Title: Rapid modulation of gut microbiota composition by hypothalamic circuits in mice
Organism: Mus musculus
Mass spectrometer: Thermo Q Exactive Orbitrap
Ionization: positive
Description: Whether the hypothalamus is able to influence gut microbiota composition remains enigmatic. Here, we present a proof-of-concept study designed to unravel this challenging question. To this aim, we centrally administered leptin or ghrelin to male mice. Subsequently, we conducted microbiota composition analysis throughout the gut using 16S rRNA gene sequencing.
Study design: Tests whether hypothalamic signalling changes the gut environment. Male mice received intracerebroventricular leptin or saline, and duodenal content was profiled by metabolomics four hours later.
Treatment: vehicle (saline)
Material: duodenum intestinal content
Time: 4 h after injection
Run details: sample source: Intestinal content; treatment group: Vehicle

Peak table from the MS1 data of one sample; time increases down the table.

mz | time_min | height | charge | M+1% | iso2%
116.053 | 2.89 | 1.2e6 | - | - | -
661.355 | 2.89 | 1.0e6 | 1 | 27 | -
163.056 | 2.89 | 9.7e5 | - | - | -
482.293 | 2.89 | 8.1e5 | 1 | 28 | -
290.116 | 2.89 | 8.0e5 | - | - | -
327.100 | 2.89 | 6.9e5 | 1 | 22 | -
122.027 | 2.89 | 6.7e5 | - | - | -
84.057 | 2.89 | 6.3e5 | - | - | -
229.118 | 2.89 | 5.2e5 | - | - | -
165.062 | 2.89 | 4.9e5 | - | - | -
203.103 | 2.89 | 3.8e5 | - | - | -
203.085 | 2.89 | 3.0e5 | - | - | -
201.123 | 2.89 | 2.5e5 | - | - | -
175.107 | 2.89 | 2.3e5 | - | - | -
75.013 | 2.89 | 2.0e5 | - | - | -
335.181 | 2.89 | 1.6e5 | - | - | -
199.108 | 2.89 | 1.6e5 | - | - | -
148.042 | 2.89 | 1.5e5 | - | - | -
282.100 | 2.89 | 1.1e5 | - | - | -
375.130 | 2.89 | 1.1e5 | - | - | -
176.113 | 2.89 | 1.1e5 | - | - | -
428.250 | 2.89 | 9.7e4 | - | - | -
430.229 | 2.89 | 9.0e4 | - | - | -
144.048 | 2.89 | 7.7e4 | - | - | -
380.192 | 2.89 | 7.5e4 | - | - | -
728.521 | 2.89 | 7.3e4 | - | - | -
300.290 | 2.89 | 5.3e4 | - | - | -
110.054 | 2.89 | 4.2e4 | - | - | -
105.074 | 2.89 | 4.2e4 | - | - | -
93.045 | 2.89 | 4.0e4 | - | - | -
500.249 | 2.94 | 1.2e6 | 1 | 28 | -
675.334 | 2.94 | 9.6e5 | 1 | 38 | -
326.134 | 2.94 | 8.9e5 | - | - | -
120.065 | 2.94 | 7.9e5 | - | - | -
371.192 | 2.94 | 4.5e5 | 1 | 20 | -
210.149 | 2.94 | 3.8e5 | - | - | -
504.277 | 2.94 | 2.1e5 | - | - | -
162.112 | 2.94 | 2.0e5 | - | - | -
343.197 | 2.94 | 1.5e5 | - | - | -
81.042 | 2.94 | 1.0e5 | - | - | -
